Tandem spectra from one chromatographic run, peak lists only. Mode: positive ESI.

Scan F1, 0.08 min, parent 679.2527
Product m/z:
337.1049 338.1075 365.0728 365.1362 366.1396 622.0306
RA:
48 12 3 100 27 3

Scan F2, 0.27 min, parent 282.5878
Product m/z:
85.0285 97.0298 109.0318 113.0112 119.0173 123.0305 126.0339 127.0375 131.0186 132.0347 138.0340 143.0193 144.0303 145.0346 147.0379 153.0401 155.0191 156.0200 157.0352 161.0298 162.0427 167.0175 173.0297 174.0367 175.0269 183.0499 184.0506 185.0300 186.0311 191.0406 192.0567 203.0403 204.0444 215.0389 221.0505 245.0476
RA:
12 10 10 10 10 10 14 23 22 13 22 45 13 16 27 13 42 9 17 51 19 16 100 20 16 27 10 52 11 13 42 28 13 11 31 20

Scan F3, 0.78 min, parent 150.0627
Product m/z:
77.0394 95.0503 105.0356 106.0409 150.0633
RA:
34 30 100 11 5

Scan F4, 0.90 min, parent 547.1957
Product m/z:
149.0636 188.0715 233.0764 234.0829 337.1047 338.1085 339.1099 407.0592
RA:
2 1 14 2 100 21 3 3

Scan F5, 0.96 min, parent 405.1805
Product m/z:
149.0600 163.0721 181.0548 199.0647 200.0670 217.0749 218.0760 227.0585 235.0859 245.0699 246.0754 263.0810 341.1648
RA:
4 4 5 28 5 100 5 5 30 87 9 37 3

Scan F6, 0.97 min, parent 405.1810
Product m/z:
143.1075 173.0521 181.0541 191.0598 199.0639 200.0688 201.0714 217.0752 218.0797 227.0593 235.0858 236.0891 240.0931 245.0704 246.0726 263.0789 264.0809
RA:
3 4 11 5 47 8 3 100 5 6 42 4 4 83 9 39 6

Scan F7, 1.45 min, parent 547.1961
Product m/z:
149.0609 233.0797 234.0762 337.0085 337.1065 338.1092 339.1139 340.1081 407.0554
RA:
1 14 1 1 100 23 4 1 2

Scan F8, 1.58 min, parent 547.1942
Product m/z:
149.0628 215.0246 233.0782 234.0837 337.1058 338.1102 339.1149 407.0555
RA:
1 1 16 2 100 19 5 1

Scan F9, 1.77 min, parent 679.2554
Product m/z:
243.0989 337.0402 337.1053 338.1113 365.1368 366.1409 367.1429 622.0363
RA:
2 2 54 15 100 25 4 3

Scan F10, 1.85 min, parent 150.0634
Product m/z:
77.0418 95.0495 105.0352 106.0365 150.0645
RA:
7 27 100 9 4

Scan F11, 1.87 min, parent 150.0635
Product m/z:
77.0263 77.0410 78.0444 95.0509 105.0350 106.0384
RA:
4 19 4 30 100 11

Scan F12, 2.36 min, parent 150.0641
Product m/z:
77.0402 95.0304 95.0508 105.0353 106.0365
RA:
15 4 22 100 8

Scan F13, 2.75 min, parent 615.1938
Product m/z:
149.0641 301.0757 337.1071 338.1110 339.1096 540.0041
RA:
4 9 100 22 5 3

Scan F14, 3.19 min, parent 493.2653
Product m/z:
151.0397 153.0584 181.0515 185.0820 211.0759 247.0923 249.1126 251.1233 265.1072 265.1441 267.1576 268.1548 281.1362 283.1569 285.0629 337.1084 435.2245 436.2275 437.2240 438.2406 493.2661
RA:
6 7 4 15 5 8 6 10 7 7 46 6 12 10 6 5 75 18 6 4 100

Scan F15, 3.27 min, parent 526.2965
Product m/z:
149.0418 181.0493 215.0253 259.0869 265.1426 266.1453 267.1588 268.1654 281.1353 283.1532 285.0646 337.1084 338.1145 365.1423 526.2942
RA:
5 15 6 6 35 5 69 10 10 21 6 17 7 6 100

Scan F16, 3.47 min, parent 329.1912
Product m/z:
89.0618 105.0353 131.0493 133.0905 137.0567 149.0610 150.0637 177.0944 185.0511 197.0530 203.0624 209.1244 229.0789 237.0960 247.0804 283.1276 301.1310
RA:
4 14 2 4 5 100 7 3 3 2 7 2 7 3 5 7 5

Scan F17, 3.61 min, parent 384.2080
Product m/z:
105.0359 107.0506 133.0874 149.0617 161.0657 177.1142 218.1079 251.0835 381.2019 381.7004 382.1996 384.2075
RA:
8 7 13 9 8 11 8 8 12 21 10 100

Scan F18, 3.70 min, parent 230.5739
Product m/z:
56.9692 77.0403 95.0512 100.9919 105.0353 106.0393 107.0382 117.0021 119.0032 137.0129 145.0191 149.0610 150.0639 151.0677 160.9924 161.9949 163.0288 179.0037 180.0079 181.0404 197.0136 198.0177 199.0170 201.0064 202.0181 215.0245 216.0284 217.0251 219.0193
RA:
3 7 10 2 100 8 1 4 2 2 4 50 10 1 17 2 7 35 3 4 65 5 1 1 1 82 9 2 2

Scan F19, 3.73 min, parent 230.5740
Product m/z:
56.9697 77.0402 95.0505 100.9906 105.0356 106.0390 117.0022 119.0033 137.0146 145.0167 149.0610 150.0649 151.0667 160.9930 161.9969 163.0293 165.9925 179.0034 180.0078 181.0394 184.0065 197.0141 198.0168 201.0068 202.0162 215.0251 216.0280 217.0287 219.0159
RA:
3 6 10 1 100 11 3 5 2 2 48 7 1 18 2 5 1 44 3 3 1 61 5 1 1 88 9 2 2

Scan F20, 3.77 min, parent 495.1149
Product m/z:
149.0593 151.0403 160.9953 163.0305 179.0031 181.0464 185.0793 197.0144 198.0183 215.0242 216.0290 233.0363 233.0802 249.0470 267.0556 268.0585 269.0601 279.1446 283.0902 283.1561 285.0280 285.0668 286.0296 286.0714 287.0197 287.0690 289.1404 297.1471 301.0992 303.0345 304.0396 305.0313 305.1274 319.1104 388.1144 459.1362
RA:
3 12 6 3 18 6 3 27 3 43 3 5 3 12 60 8 2 3 4 7 11 100 2 12 3 3 4 2 12 49 4 15 3 4 2 3

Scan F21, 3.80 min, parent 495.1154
Product m/z:
105.0351 149.0615 151.0391 160.9938 163.0303 179.0037 181.0479 197.0140 215.0250 233.0367 241.0392 249.0448 251.1643 257.1094 267.0557 267.1595 268.0588 275.1176 283.0926 283.1511 285.0681 286.0714 287.0225 287.0754 287.1129 289.1112 289.1436 301.0984 302.1024 303.0345 303.1031 304.0372 305.0310 311.0834 319.1093 459.1340
RA:
4 5 6 8 4 17 7 30 47 3 4 10 3 3 62 3 10 3 8 3 100 13 3 4 2 3 3 53 7 54 3 5 12 3 13 3

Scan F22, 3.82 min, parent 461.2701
Product m/z:
80.0534 89.0612 102.0719 105.0358 124.0823 125.1014 133.0875 144.0798 149.0616 177.1119 179.0046 215.0253 221.1415 233.0807 234.0800 249.1138 249.1476 250.1558 251.0846 251.1633 252.1681 267.0538 285.0681
RA:
2 12 2 2 2 2 21 5 4 12 2 2 3 42 5 2 8 2 2 100 17 4 7

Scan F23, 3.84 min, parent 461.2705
Product m/z:
89.0616 102.0676 105.0386 124.0821 133.0856 144.0743 149.0619 155.1091 177.1145 197.0177 215.0228 221.1386 233.0798 234.0857 249.1488 250.1520 251.1287 251.1652 252.1670 253.1369 267.0550 279.0918 285.0686 301.0974 303.0328
RA:
5 2 2 3 9 2 3 2 10 4 8 3 100 11 28 3 3 46 10 5 6 4 4 3 2

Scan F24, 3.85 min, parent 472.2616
Product m/z:
89.0615 102.0709 133.0854 134.0911 144.0791 149.0589 155.1019 177.1129 197.0145 215.0243 233.0797 234.0862 240.1142 249.1494 261.1123 262.1182 263.0947 263.1268 265.1439 267.0558 267.1281 267.1574 283.0315 285.0662 285.1159 303.1098 335.0986 469.2524 469.7545 470.2536 472.2622
RA:
15 6 18 4 7 7 3 10 6 7 31 5 3 4 24 4 9 8 17 5 4 7 6 10 3 3 4 18 15 8 100

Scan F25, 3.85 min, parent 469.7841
Product m/z:
80.0570 89.0614 102.0667 105.0352 133.0871 177.1119 197.0156 211.0171 215.0235 233.0795 240.1135 261.1133 262.1192 263.0909 263.1281 285.0645 301.1110 467.2621
RA:
20 56 19 13 100 37 19 12 26 90 14 85 19 22 23 18 13 30

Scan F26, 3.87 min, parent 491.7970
Product m/z:
89.0610 102.0701 105.0386 133.0864 134.0926 144.0770 149.0567 166.0908 177.1141 179.0025 197.0134 215.0252 233.0802 233.1156 240.1186 249.1474 251.0819 251.1631 265.1401 267.0612 267.1554 277.1012 279.1517 281.1494 283.1803 285.0660 301.1025 303.0312 337.1115 469.2549
RA:
57 10 8 100 10 29 10 22 37 11 19 29 21 8 10 18 13 16 10 21 14 16 8 13 10 33 12 23 9 17

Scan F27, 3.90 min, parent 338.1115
Product m/z:
105.0326 149.0607 160.9935 179.0034 189.0408 197.0143 215.0250 267.0546 285.0667 335.1819 336.1905 338.1122
RA:
13 13 19 50 12 69 100 25 33 15 21 50

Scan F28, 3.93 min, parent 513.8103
Product m/z:
89.0613 102.0685 105.0337 133.0856 135.1173 144.0766 146.0935 149.0617 177.1151 193.1646 211.1697 233.0802 240.1136 262.1189 267.0560 277.1049 285.0669 303.0350 303.1216 305.0307 305.1373
RA:
36 18 13 100 18 37 12 25 41 13 25 44 15 18 14 30 24 17 17 16 65

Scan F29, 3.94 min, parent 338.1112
Product m/z:
105.0357 160.9937 179.0029 197.0118 215.0263 285.0697 336.1947 338.1118
RA:
32 23 36 36 100 43 37 93

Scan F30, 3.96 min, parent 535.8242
Product m/z:
80.0564 89.0620 102.0703 105.0340 124.0817 131.0718 133.0881 134.0918 144.0794 155.1027 166.0913 177.1149 188.1022 218.0946 221.1380 233.0756 239.1493 262.1313 265.1069 267.0542 277.0964 285.0667 287.1484 306.1535 307.1529 325.1252 327.1111 337.1069 463.2578 513.2806
RA:
8 54 11 7 8 7 100 15 39 12 20 49 16 9 17 8 7 7 7 11 7 13 10 7 8 18 8 18 8 9

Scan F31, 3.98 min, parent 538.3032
Product m/z:
80.0552 89.0619 102.0696 111.0821 124.0814 131.0772 133.0868 144.0778 146.0939 155.1011 166.0944 177.1138 221.1418 230.0725 243.0993 251.1599 267.0561 277.0903 285.0677 325.1297 326.1361 329.0548 331.0441 337.1099 338.1152 371.0799 535.2448 535.2955 535.7934 536.2966 538.3019
RA:
3 13 6 3 8 3 22 6 4 3 2 8 4 8 3 3 2 2 4 12 2 2 2 7 3 2 2 11 5 3 100

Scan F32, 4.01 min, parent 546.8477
Product m/z:
89.0610 133.0867 144.0800 177.1132 233.0804 234.0851 335.1862 337.0255 337.1087 338.1116 339.1131 544.3005 545.2925
RA:
3 5 1 1 15 2 1 1 100 18 4 2 2

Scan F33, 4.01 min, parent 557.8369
Product m/z:
80.0580 89.0618 102.0685 105.0358 124.0846 131.0714 133.0878 144.0777 146.0964 149.0627 155.1059 177.1136 188.1029 221.1369 233.0787 247.0846 249.1446 261.1078 277.0990 337.1107 347.1464 349.2034 555.2123
RA:
7 34 22 6 6 8 100 19 12 12 6 43 13 13 10 6 8 7 13 14 9 8 6

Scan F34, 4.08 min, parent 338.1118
Product m/z:
105.0340 197.0137 215.0254 247.0885 265.1014 336.1860 338.1108
RA:
25 54 65 37 26 21 100

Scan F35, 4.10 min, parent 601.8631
Product m/z:
58.0454 89.0600 90.0660 102.0684 107.0508 111.0750 124.0813 133.0889 138.1823 144.0814 146.0968 149.0556 155.1026 160.9946 166.0925 175.0952 177.1124 188.1057 197.0107 215.0237 221.1385 267.0567 285.0688 289.1068 289.1453 291.1554 337.1065 365.1397 366.1421 371.0806 389.0507 391.1528 407.0611 408.0652 409.0559 558.0245
RA:
8 47 8 19 7 7 15 100 8 18 9 8 10 8 20 8 39 8 7 8 15 8 19 60 9 11 18 20 8 15 13 8 79 15 35 10

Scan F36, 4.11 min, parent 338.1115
Product m/z:
123.1203 179.0077 197.0128 215.0223 338.1124
RA:
37 51 42 94 100

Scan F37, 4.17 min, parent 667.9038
Product m/z:
80.0566 89.0609 124.0818 133.0875 144.0780 166.0924 175.0918 177.1141 221.1373 337.1082 351.1797 351.2184 353.2272 365.1425 622.0344 623.0317
RA:
16 56 11 100 35 45 12 50 11 27 13 23 12 25 50 13

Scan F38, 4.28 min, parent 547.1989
Product m/z:
233.0811 234.0815 335.1851 337.1078 338.1115 339.1124
RA:
13 2 2 100 21 3

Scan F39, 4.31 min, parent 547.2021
Product m/z:
233.0803 234.0836 335.1873 337.1080 338.1112 339.1166
RA:
14 2 2 100 20 4

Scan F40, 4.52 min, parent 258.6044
Product m/z:
56.9686 77.0397 95.0498 105.0344 106.0379 112.9906 115.0079 117.0015 131.0017 133.0173 149.0119 151.0271 160.9918 161.9962 163.0765 164.0795 179.0017 180.0053 191.0592 193.0186 197.0136 198.0159 209.0714 211.0282 215.0240 216.0280 219.0160 229.0405 233.0336
RA:
1 3 4 100 10 2 1 1 1 2 2 1 8 2 41 8 22 2 3 3 37 3 1 3 52 5 2 3 3

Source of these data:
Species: Homo sapiens
Acquired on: maXis
Preparation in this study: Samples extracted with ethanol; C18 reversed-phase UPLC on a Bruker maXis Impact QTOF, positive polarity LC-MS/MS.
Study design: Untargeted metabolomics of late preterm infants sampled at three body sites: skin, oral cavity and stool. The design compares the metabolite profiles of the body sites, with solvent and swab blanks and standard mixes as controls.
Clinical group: healthy late preterm infant
Material: skin swab
Method: C18 RP-UPLC maXis Impact positive mode
